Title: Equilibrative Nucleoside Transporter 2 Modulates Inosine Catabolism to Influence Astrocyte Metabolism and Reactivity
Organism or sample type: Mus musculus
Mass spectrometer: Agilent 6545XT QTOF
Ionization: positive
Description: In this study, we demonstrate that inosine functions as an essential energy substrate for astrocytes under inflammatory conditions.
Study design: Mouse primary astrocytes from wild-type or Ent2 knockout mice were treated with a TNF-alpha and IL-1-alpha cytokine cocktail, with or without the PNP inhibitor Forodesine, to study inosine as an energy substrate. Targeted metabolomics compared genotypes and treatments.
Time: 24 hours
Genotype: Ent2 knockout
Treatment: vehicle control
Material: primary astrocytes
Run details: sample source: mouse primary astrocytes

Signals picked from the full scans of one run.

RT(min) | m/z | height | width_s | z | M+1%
1.29 | 196.169 | 2.1e3 | 2 | - | -
1.29 | 297.101 | 2.1e3 | 2 | - | -
1.29 | 300.279 | 2.0e3 | 2 | 2 | 41
1.29 | 153.138 | 1.7e3 | 2 | - | -
1.29 | 349.183 | 1.5e3 | 2 | - | -
1.29 | 336.974 | 1.5e3 | 2 | - | -
1.30 | 312.978 | 1.0e6 | 2 | 1 | 12
1.30 | 344.021 | 3.7e5 | 2 | 1 | 10
1.30 | 346.035 | 1.1e5 | 2 | 1 | 8
1.30 | 366.002 | 1.1e5 | 2 | 1 | 7
1.30 | 125.071 | 6.8e4 | 2 | 1 | 5
1.30 | 257.971 | 4.5e4 | 2 | 1 | 6
1.30 | 89.060 | 3.9e4 | 2 | 1 | 3
1.30 | 157.097 | 2.3e4 | 2 | 1 | 7
1.30 | 402.072 | 1.4e4 | 2 | 1 | 12
1.30 | 173.078 | 1.3e4 | 2 | 1 | 6
1.30 | 151.096 | 1.2e4 | 3 | - | -
1.30 | 404.087 | 8.3e3 | 2 | 1 | 13
1.30 | 286.998 | 7.2e3 | 2 | - | -
1.30 | 461.134 | 6.6e3 | 2 | 1 | 21
1.30 | 381.974 | 6.2e3 | 2 | 1 | 12
1.30 | 108.044 | 5.0e3 | 2 | - | -
1.30 | 80.050 | 5.0e3 | 2 | - | -
1.30 | 82.065 | 4.1e3 | 2 | - | -
1.30 | 59.061 | 3.9e3 | 3 | - | -
1.30 | 99.055 | 3.0e3 | 2 | - | -
1.30 | 383.989 | 3.0e3 | 2 | - | -
1.30 | 502.292 | 2.3e3 | 2 | - | -
1.30 | 283.950 | 2.2e3 | 3 | - | -
1.30 | 115.057 | 2.1e3 | 3 | - | -
1.30 | 77.017 | 2.1e3 | 2 | - | -
1.30 | 226.929 | 2.0e3 | 2 | - | -
1.30 | 159.082 | 1.9e3 | 2 | - | -
1.30 | 461.043 | 1.9e3 | 5 | 1 | 23
1.30 | 110.071 | 1.5e3 | 12 | - | -
1.31 | 298.098 | 3.2e5 | 2 | 1 | 9
1.31 | 136.062 | 6.5e4 | 2 | 1 | 4
1.31 | 117.023 | 1.0e4 | 2 | - | -
1.31 | 119.037 | 4.1e3 | 2 | - | -
1.31 | 82.053 | 2.9e3 | 5 | - | -
1.31 | 81.045 | 2.0e3 | 3 | - | -
1.31 | 163.043 | 1.4e3 | 2 | - | -
1.31 | 111.055 | 1.2e4 | 5 | - | -
1.31 | 130.160 | 5.3e3 | 3 | 1 | 8
1.32 | 229.010 | 1.9e4 | 4 | 1 | 6
1.37 | 175.053 | 2.2e3 | 4 | - | -
1.37 | 201.102 | 1.5e3 | 36 | - | -
1.38 | 226.180 | 9.3e3 | 3 | - | -
1.38 | 266.172 | 4.1e3 | 3 | 1 | 15
1.38 | 174.076 | 1.7e3 | 6 | - | -
1.43 | 181.109 | 5.6e3 | 6 | 1 | 10
1.44 | 386.084 | 3.0e4 | 5 | 1 | 10
1.46 | 346.035 | 9.0e3 | 5 | 1 | 12
1.46 | 139.097 | 4.3e3 | 7 | 1 | 8
1.46 | 86.060 | 1.4e3 | 38 | - | -
1.47 | 167.093 | 1.1e5 | 6 | 1 | 5
1.47 | 314.992 | 1.1e4 | 5 | 1 | 11
1.47 | 81.045 | 6.1e3 | 7 | - | -
1.47 | 257.971 | 2.7e3 | 6 | - | -
1.47 | 122.071 | 1.8e3 | 6 | - | -
1.48 | 368.016 | 4.1e3 | 5 | 1 | 12
1.48 | 283.949 | 1.9e3 | 5 | - | -
1.50 | 284.994 | 2.4e3 | 8 | - | -
1.53 | 132.012 | 2.7e4 | 7 | - | -
1.55 | 150.112 | 1.8e3 | 10 | - | -
1.59 | 150.055 | 2.5e3 | 12 | - | -
1.61 | 125.071 | 1.1e4 | 9 | 1 | 8
1.62 | 108.044 | 2.0e3 | 9 | - | -
1.64 | 143.082 | 1.5e4 | 9 | - | -
1.64 | 82.065 | 1.6e3 | 10 | - | -
1.65 | 126.055 | 2.0e3 | 9 | - | -
1.68 | 119.035 | 1.7e4 | 8 | - | -
1.69 | 136.063 | 6.1e5 | 9 | 1 | 4
1.69 | 260.186 | 2.0e3 | 11 | 1 | 18
1.69 | 92.024 | 1.8e3 | 8 | - | -
1.70 | 109.051 | 2.5e3 | 9 | - | -
1.70 | 144.927 | 2.1e3 | 33 | - | -
1.70 | 106.066 | 2.0e3 | 12 | - | -
1.72 | 128.953 | 2.8e3 | 21 | - | -
1.78 | 268.104 | 1.1e4 | 10 | 1 | 10
1.78 | 116.107 | 7.1e3 | 13 | - | -
1.78 | 99.081 | 3.9e3 | 13 | - | -
1.79 | 150.112 | 1.9e3 | 9 | - | -
1.80 | 448.011 | 1.8e3 | 9 | - | -
1.80 | 152.070 | 6.2e3 | 13 | - | -
1.80 | 112.051 | 5.5e3 | 11 | - | -
1.82 | 114.067 | 2.7e5 | 9 | 1 | 2
1.83 | 84.081 | 1.5e4 | 25 | 1 | 5
1.83 | 158.165 | 1.2e4 | 20 | 1 | 9
1.83 | 72.081 | 4.3e3 | 26 | 1 | 11
1.83 | 226.082 | 3.0e3 | 9 | - | -
1.83 | 98.096 | 2.7e3 | 29 | - | -
1.83 | 141.138 | 2.4e3 | 19 | - | -
1.84 | 215.223 | 1.9e4 | 5 | 1 | 9
1.84 | 146.165 | 1.6e4 | 21 | 1 | 8
1.84 | 203.223 | 9.5e3 | 4 | 1 | 8
1.84 | 112.112 | 3.7e3 | 25 | 1 | 9
1.84 | 227.186 | 2.8e3 | 31 | - | -
1.84 | 127.123 | 2.3e3 | 27 | - | -
1.84 | 115.123 | 1.9e3 | 18 | - | -
1.85 | 129.139 | 1.2e4 | 20 | 1 | 7
1.85 | 89.108 | 5.0e3 | 20 | - | -
1.85 | 58.065 | 3.0e3 | 13 | - | -
1.85 | 118.086 | 2.9e3 | 37 | - | -
1.85 | 159.028 | 1.1e4 | 5 | 1 | 5
1.85 | 227.223 | 8.6e3 | 27 | - | -
1.85 | 121.040 | 3.5e3 | 10 | - | -
1.85 | 138.066 | 2.2e3 | 16 | - | -
1.85 | 103.086 | 1.4e3 | 7 | - | -
1.86 | 122.081 | 1.6e3 | 8 | - | -
1.87 | 224.128 | 3.4e3 | 37 | - | -
1.88 | 127.074 | 2.2e3 | 4 | - | -
1.88 | 182.031 | 1.4e3 | 10 | - | -
1.89 | 137.046 | 4.1e5 | 5 | 1 | 4
1.89 | 110.035 | 4.4e3 | 5 | - | -
1.89 | 246.170 | 3.8e3 | 5 | 1 | 10
1.89 | 94.040 | 1.9e3 | 6 | - | -
1.90 | 119.073 | 1.9e3 | 3 | - | -
1.90 | 201.087 | 1.4e3 | 5 | - | -
1.90 | 200.047 | 3.5e4 | 2 | 1 | 6
1.90 | 154.042 | 1.7e4 | 3 | 1 | 7
1.95 | 338.050 | 2.6e3 | 15 | - | -
2.03 | 105.090 | 2.5e3 | 14 | - | -
2.08 | 179.040 | 5.6e3 | 14 | - | -
2.08 | 177.043 | 5.6e3 | 14 | - | -
2.08 | 88.064 | 3.3e3 | 13 | - | -
2.08 | 52.087 | 1.7e3 | 14 | - | -
2.09 | 287.044 | 2.0e3 | 15 | - | -
2.09 | 232.043 | 1.9e3 | 15 | - | -
2.09 | 283.050 | 1.9e3 | 15 | - | -
2.09 | 141.067 | 1.6e3 | 14 | - | -
2.10 | 285.046 | 3.1e3 | 14 | - | -
2.10 | 340.047 | 2.0e3 | 15 | - | -
2.11 | 150.022 | 2.2e3 | 3 | - | -
2.12 | 83.911 | 1.6e3 | 23 | - | -
2.13 | 183.996 | 1.7e3 | 5 | - | -
2.13 | 136.062 | 1.4e3 | 15 | - | -
2.14 | 137.045 | 1.5e4 | 12 | 1 | 6
2.14 | 181.999 | 1.8e3 | 5 | - | -
2.15 | 149.024 | 1.7e3 | 11 | - | -
2.19 | 160.042 | 3.4e3 | 5 | - | -
2.19 | 144.065 | 2.6e3 | 5 | - | -
2.19 | 187.089 | 2.1e3 | 6 | - | -
2.19 | 155.081 | 2.1e3 | 6 | - | -
2.20 | 217.064 | 1.6e5 | 4 | 1 | 5
2.20 | 186.022 | 2.6e4 | 4 | 1 | 5
2.20 | 100.022 | 2.2e4 | 5 | 1 | 4
2.20 | 114.037 | 1.6e4 | 5 | 1 | 5
2.20 | 172.006 | 7.9e3 | 5 | 1 | 6
2.20 | 185.075 | 6.2e3 | 7 | - | -
2.20 | 185.038 | 4.5e3 | 5 | - | -
2.20 | 199.054 | 3.2e3 | 5 | 1 | 11
2.20 | 58.996 | 2.6e3 | 5 | - | -
2.20 | 98.060 | 2.2e3 | 6 | - | -
2.20 | 56.049 | 1.7e3 | 5 | - | -
2.20 | 105.001 | 1.6e3 | 5 | - | -
2.20 | 203.049 | 7.0e4 | 5 | 1 | 5
2.20 | 201.087 | 2.6e4 | 5 | 1 | 7
2.20 | 146.027 | 1.3e4 | 5 | 1 | 5
2.20 | 230.132 | 1.1e4 | 7 | - | -
2.20 | 225.030 | 7.8e3 | 5 | 1 | 8
2.20 | 99.055 | 7.8e3 | 5 | 1 | 6
2.20 | 223.069 | 2.8e3 | 4 | - | -
2.20 | 140.016 | 1.7e3 | 5 | - | -
2.20 | 126.001 | 1.7e3 | 5 | - | -
2.21 | 273.175 | 7.4e4 | 6 | 1 | 8
2.21 | 232.154 | 4.2e3 | 10 | 1 | 11
2.21 | 107.049 | 1.5e3 | 6 | - | -
2.22 | 120.081 | 4.1e4 | 6 | 1 | 6
2.22 | 166.086 | 3.8e3 | 7 | 1 | 14
2.22 | 103.054 | 3.7e3 | 6 | - | -
2.22 | 77.038 | 1.8e3 | 8 | - | -
2.24 | 187.071 | 3.3e3 | 7 | - | -
2.25 | 334.052 | 1.9e4 | 4 | 1 | 9
2.25 | 159.091 | 4.4e3 | 7 | 1 | 13
2.25 | 356.034 | 2.6e3 | 4 | - | -
2.26 | 152.057 | 1.3e4 | 9 | 1 | 6
2.26 | 146.060 | 1.4e3 | 6 | - | -
2.27 | 188.070 | 1.0e4 | 7 | - | -
2.27 | 132.081 | 1.8e3 | 7 | - | -
2.28 | 271.086 | 8.4e3 | 4 | 1 | 10
2.28 | 110.071 | 2.2e3 | 7 | - | -
2.29 | 135.030 | 1.4e3 | 10 | - | -
2.30 | 138.091 | 4.5e3 | 45 | - | -
2.30 | 182.056 | 3.7e3 | 4 | - | -
2.30 | 357.133 | 2.2e3 | 9 | - | -
2.31 | 83.060 | 2.4e3 | 43 | - | -
2.32 | 379.115 | 1.7e3 | 9 | 1 | 18
2.35 | 260.070 | 1.2e4 | 4 | 1 | 8
2.36 | 282.052 | 3.7e3 | 4 | - | -
2.36 | 386.084 | 1.6e3 | 8 | 1 | 16
2.37 | 284.067 | 5.2e4 | 4 | 1 | 6
2.37 | 262.086 | 4.7e4 | 4 | 1 | 7
2.37 | 244.075 | 3.3e4 | 4 | - | -
2.37 | 214.017 | 2.6e4 | 4 | 1 | 7
2.37 | 130.050 | 1.7e4 | 4 | - | -
2.37 | 231.043 | 1.5e4 | 4 | 1 | 6
2.37 | 245.060 | 1.5e4 | 4 | - | -
2.37 | 84.045 | 9.9e3 | 4 | - | -
2.37 | 112.051 | 9.8e3 | 8 | - | -
2.37 | 227.048 | 9.5e3 | 4 | 1 | 10
2.37 | 116.016 | 8.2e3 | 4 | - | -
2.37 | 116.107 | 5.0e3 | 41 | 1 | 10
2.37 | 147.077 | 4.3e3 | 4 | - | -
2.37 | 300.041 | 4.1e3 | 4 | 1 | 11
2.37 | 117.066 | 3.4e3 | 4 | - | -
2.37 | 133.043 | 3.4e3 | 4 | - | -
2.37 | 185.038 | 2.3e3 | 4 | - | -
2.37 | 84.974 | 1.8e3 | 4 | - | -
2.37 | 170.027 | 1.6e3 | 4 | - | -
2.37 | 240.077 | 1.6e3 | 4 | - | -
2.38 | 196.006 | 1.7e3 | 4 | - | -
2.38 | 103.086 | 1.6e3 | 7 | - | -
2.39 | 58.065 | 2.5e3 | 41 | - | -
2.40 | 220.118 | 5.4e3 | 3 | 1 | 13
2.40 | 139.097 | 2.7e3 | 7 | - | -
2.40 | 242.099 | 2.2e3 | 4 | - | -
2.40 | 81.045 | 1.7e3 | 8 | - | -
2.41 | 146.165 | 7.5e3 | 22 | - | -
2.42 | 500.137 | 4.9e3 | 3 | 1 | 18
2.43 | 128.953 | 2.0e3 | 8 | - | -
2.45 | 282.120 | 2.6e3 | 6 | 1 | 15
2.45 | 150.077 | 2.1e3 | 5 | - | -
2.45 | 189.033 | 3.0e3 | 3 | - | -
2.46 | 125.107 | 1.6e3 | 45 | - | -
2.47 | 335.106 | 1.9e3 | 4 | 1 | 22
2.48 | 187.071 | 6.0e3 | 3 | 1 | 9
2.48 | 193.119 | 3.9e3 | 8 | - | -
2.48 | 134.082 | 3.0e3 | 8 | - | -
2.49 | 227.223 | 1.4e4 | 36 | - | -
2.49 | 122.081 | 6.6e3 | 7 | - | -
2.50 | 86.096 | 4.2e4 | 16 | 1 | 5
2.50 | 84.081 | 2.4e4 | 21 | 1 | 4
2.50 | 158.165 | 1.4e4 | 18 | 1 | 9
2.50 | 127.123 | 3.3e3 | 19 | - | -
2.50 | 181.005 | 3.0e3 | 3 | - | -
2.50 | 134.060 | 2.1e3 | 10 | - | -
2.50 | 216.042 | 7.1e4 | 3 | 1 | 5
2.50 | 170.037 | 6.7e4 | 3 | 1 | 5
2.50 | 199.016 | 2.0e4 | 4 | 1 | 6
2.50 | 157.005 | 1.0e4 | 4 | 1 | 7
2.50 | 132.102 | 4.9e3 | 17 | 1 | 9
2.50 | 135.068 | 4.6e3 | 5 | 1 | 11
2.50 | 141.138 | 3.8e3 | 17 | 1 | 9
2.50 | 260.006 | 3.2e3 | 5 | 1 | 10
2.50 | 153.010 | 2.4e3 | 4 | - | -
2.50 | 115.123 | 2.2e3 | 20 | - | -
2.50 | 104.071 | 2.1e3 | 25 | - | -
2.50 | 139.123 | 2.0e3 | 43 | - | -
2.51 | 215.223 | 2.0e4 | 13 | 1 | 8
2.51 | 129.139 | 9.9e3 | 17 | - | -
2.51 | 89.108 | 6.8e3 | 20 | - | -
2.52 | 75.001 | 2.4e4 | 10 | - | -
2.52 | 342.123 | 7.6e3 | 3 | 1 | 12
2.52 | 203.223 | 6.0e3 | 15 | - | -
2.52 | 98.096 | 5.1e3 | 27 | - | -
2.52 | 112.112 | 3.7e3 | 19 | - | -
2.52 | 97.076 | 2.3e3 | 44 | - | -
2.52 | 227.187 | 2.3e3 | 18 | - | -
2.52 | 159.065 | 1.5e3 | 9 | - | -
2.53 | 75.986 | 2.4e4 | 10 | 1 | 1
2.53 | 204.044 | 5.0e3 | 3 | 1 | 10
2.53 | 158.118 | 2.8e3 | 9 | 1 | 12
2.54 | 93.012 | 3.4e5 | 9 | 1 | 1
2.54 | 101.017 | 3.7e3 | 3 | - | -
2.54 | 228.226 | 1.8e3 | 35 | - | -
2.54 | 92.028 | 1.7e3 | 9 | - | -
2.54 | 56.050 | 1.4e3 | 13 | - | -
2.55 | 218.139 | 6.0e4 | 9 | 1 | 7
2.55 | 85.028 | 5.9e3 | 9 | - | -
2.55 | 198.087 | 2.8e3 | 3 | - | -
2.55 | 86.060 | 2.8e3 | 4 | - | -
2.55 | 133.032 | 1.9e3 | 9 | - | -
2.55 | 138.066 | 1.8e3 | 12 | - | -
2.55 | 104.053 | 1.5e3 | 9 | - | -
2.55 | 171.077 | 3.7e3 | 3 | - | -
2.55 | 300.101 | 2.1e3 | 3 | - | -
2.56 | 330.060 | 7.8e4 | 3 | 1 | 7
2.56 | 336.068 | 3.5e4 | 3 | 1 | 8
2.56 | 136.063 | 1.7e3 | 3 | - | -
2.57 | 358.049 | 8.8e3 | 3 | 1 | 11
2.57 | 203.049 | 5.2e3 | 3 | - | -
2.57 | 221.059 | 3.6e3 | 3 | - | -
2.57 | 374.023 | 3.5e3 | 3 | 1 | 13
2.57 | 305.025 | 2.1e3 | 3 | - | -
2.57 | 428.072 | 2.0e3 | 3 | - | -
2.57 | 116.016 | 1.6e3 | 4 | - | -
2.57 | 394.121 | 1.5e3 | 3 | - | -
2.58 | 59.061 | 2.6e3 | 5 | - | -
2.59 | 139.051 | 5.5e3 | 3 | 1 | 7
2.60 | 277.062 | 2.0e3 | 2 | - | -
2.60 | 201.087 | 1.9e3 | 2 | - | -
2.60 | 568.158 | 1.4e3 | 2 | - | -
2.60 | 239.106 | 5.2e4 | 2 | 1 | 5
2.60 | 261.088 | 5.9e3 | 2 | - | -
2.60 | 141.066 | 4.5e3 | 3 | - | -
2.60 | 130.050 | 1.8e3 | 3 | - | -
2.62 | 120.091 | 2.0e3 | 9 | - | -
2.64 | 111.091 | 4.2e3 | 44 | - | -
2.64 | 130.159 | 1.6e3 | 42 | - | -
2.64 | 97.065 | 1.4e3 | 43 | - | -
2.64 | 178.086 | 1.4e3 | 8 | - | -
2.65 | 186.088 | 6.8e3 | 3 | - | -
2.65 | 144.102 | 1.6e3 | 11 | - | -
2.66 | 118.087 | 6.2e5 | 10 | 1 | 4
2.67 | 204.116 | 1.9e4 | 2 | 1 | 8
2.67 | 187.090 | 6.3e3 | 3 | 1 | 8
2.67 | 156.048 | 4.2e3 | 3 | - | -
2.67 | 173.074 | 3.8e3 | 3 | - | -
2.67 | 170.129 | 3.2e3 | 3 | - | -
2.67 | 89.042 | 2.4e3 | 3 | - | -
2.67 | 201.101 | 1.4e3 | 14 | - | -
2.67 | 123.081 | 1.4e3 | 43 | - | -
2.69 | 200.095 | 4.5e3 | 13 | - | -
2.69 | 260.069 | 3.2e3 | 4 | - | -
2.71 | 273.175 | 1.4e4 | 3 | 1 | 12
2.72 | 90.091 | 6.1e3 | 5 | - | -
2.72 | 99.081 | 2.9e3 | 42 | - | -
2.73 | 224.128 | 4.2e3 | 44 | - | -
2.74 | 523.047 | 1.7e3 | 6 | - | -
2.75 | 136.075 | 5.1e3 | 7 | - | -
2.75 | 165.054 | 2.8e3 | 7 | 1 | 15
2.75 | 182.081 | 2.5e3 | 7 | - | -
2.75 | 129.102 | 2.5e3 | 6 | - | -
2.75 | 251.037 | 2.0e3 | 6 | - | -
2.75 | 123.044 | 1.6e3 | 6 | - | -
2.76 | 74.096 | 7.1e3 | 2 | - | -
2.76 | 103.086 | 1.8e3 | 7 | - | -
2.77 | 92.028 | 2.0e3 | 2 | - | -
2.78 | 130.050 | 3.6e3 | 5 | - | -
2.78 | 211.069 | 2.0e3 | 5 | - | -
2.79 | 84.045 | 1.8e3 | 5 | - | -
2.79 | 262.165 | 9.5e3 | 6 | 1 | 12
2.79 | 276.138 | 2.6e3 | 4 | 1 | 19
2.79 | 99.092 | 1.8e3 | 2 | - | -
2.80 | 72.081 | 7.7e3 | 8 | 1 | 11
2.81 | 138.055 | 3.8e3 | 5 | - | -
2.82 | 215.223 | 1.4e4 | 7 | 1 | 9
2.82 | 146.165 | 7.7e3 | 5 | 1 | 8
2.82 | 129.139 | 6.9e3 | 5 | 1 | 8
2.82 | 229.155 | 3.0e3 | 5 | 1 | 16
2.82 | 112.112 | 2.8e3 | 5 | - | -
2.83 | 204.123 | 2.1e4 | 2 | - | -
2.83 | 170.129 | 4.2e3 | 1 | - | -
2.83 | 85.028 | 3.3e3 | 2 | - | -
2.83 | 241.154 | 1.9e3 | 2 | - | -
2.83 | 185.960 | 1.7e3 | 19 | - | -
2.86 | 104.108 | 7.4e6 | 4 | 1 | 5
2.86 | 60.081 | 7.5e3 | 4 | - | -
2.87 | 88.076 | 4.1e3 | 4 | - | -
2.89 | 148.114 | 1.5e4 | 7 | 1 | 6
2.89 | 147.118 | 3.3e3 | 7 | - | -
2.91 | 169.985 | 5.5e3 | 20 | - | -
2.93 | 165.054 | 1.4e3 | 5 | - | -
2.94 | 136.075 | 2.4e3 | 5 | - | -
2.94 | 200.095 | 1.6e3 | 9 | - | -
2.94 | 204.123 | 6.0e4 | 5 | 1 | 6
2.94 | 85.028 | 7.1e3 | 5 | 1 | 6
2.95 | 118.086 | 6.0e3 | 21 | 1 | 10
2.96 | 147.169 | 2.2e3 | 7 | - | -
2.97 | 72.081 | 1.2e4 | 8 | - | -
2.97 | 227.187 | 1.7e3 | 8 | - | -
2.99 | 120.102 | 1.6e3 | 5 | - | -
2.99 | 141.066 | 1.5e3 | 5 | - | -
3.00 | 239.106 | 7.8e3 | 4 | 1 | 7
3.00 | 277.062 | 2.0e3 | 3 | - | -
3.01 | 261.088 | 3.3e3 | 4 | 1 | 12
3.01 | 59.061 | 1.6e3 | 18 | - | -
3.03 | 148.004 | 7.1e3 | 8 | - | -
3.04 | 773.076 | 5.9e3 | 4 | 1 | 14
3.04 | 398.032 | 1.8e3 | 7 | - | -
3.05 | 126.022 | 1.3e5 | 5 | 1 | 2
3.05 | 251.037 | 8.6e3 | 4 | 1 | 5
3.05 | 108.012 | 4.0e3 | 5 | - | -
3.05 | 523.047 | 3.6e3 | 5 | 1 | 14
3.05 | 501.065 | 3.3e3 | 3 | 1 | 15
3.05 | 626.079 | 2.0e3 | 3 | - | -
3.08 | 114.092 | 2.0e3 | 8 | - | -
3.08 | 186.088 | 1.8e3 | 7 | - | -
3.09 | 200.176 | 8.3e3 | 5 | 1 | 9
3.09 | 143.118 | 1.7e3 | 7 | - | -
3.09 | 169.985 | 5.7e3 | 4 | - | -
3.09 | 157.134 | 5.5e3 | 6 | 1 | 7
3.09 | 260.070 | 1.4e3 | 4 | - | -
3.10 | 94.065 | 3.0e3 | 10 | - | -
3.11 | 137.071 | 7.0e4 | 10 | 1 | 6
3.13 | 70.066 | 4.2e3 | 10 | - | -
3.13 | 90.092 | 1.5e3 | 5 | - | -
3.14 | 141.138 | 6.2e3 | 21 | - | -
3.14 | 116.071 | 7.2e4 | 8 | 1 | 4
3.14 | 98.975 | 7.1e3 | 10 | - | -
3.15 | 224.128 | 4.8e3 | 20 | 1 | 12
3.15 | 138.091 | 3.5e3 | 22 | 1 | 10
3.16 | 89.108 | 1.0e4 | 13 | - | -
3.17 | 227.223 | 1.7e4 | 21 | - | -
3.17 | 99.081 | 1.7e3 | 11 | - | -
3.18 | 115.123 | 3.2e3 | 11 | - | -
3.18 | 85.085 | 2.1e3 | 21 | - | -
3.19 | 130.050 | 6.8e3 | 5 | 1 | 6
3.19 | 116.107 | 3.4e3 | 8 | - | -
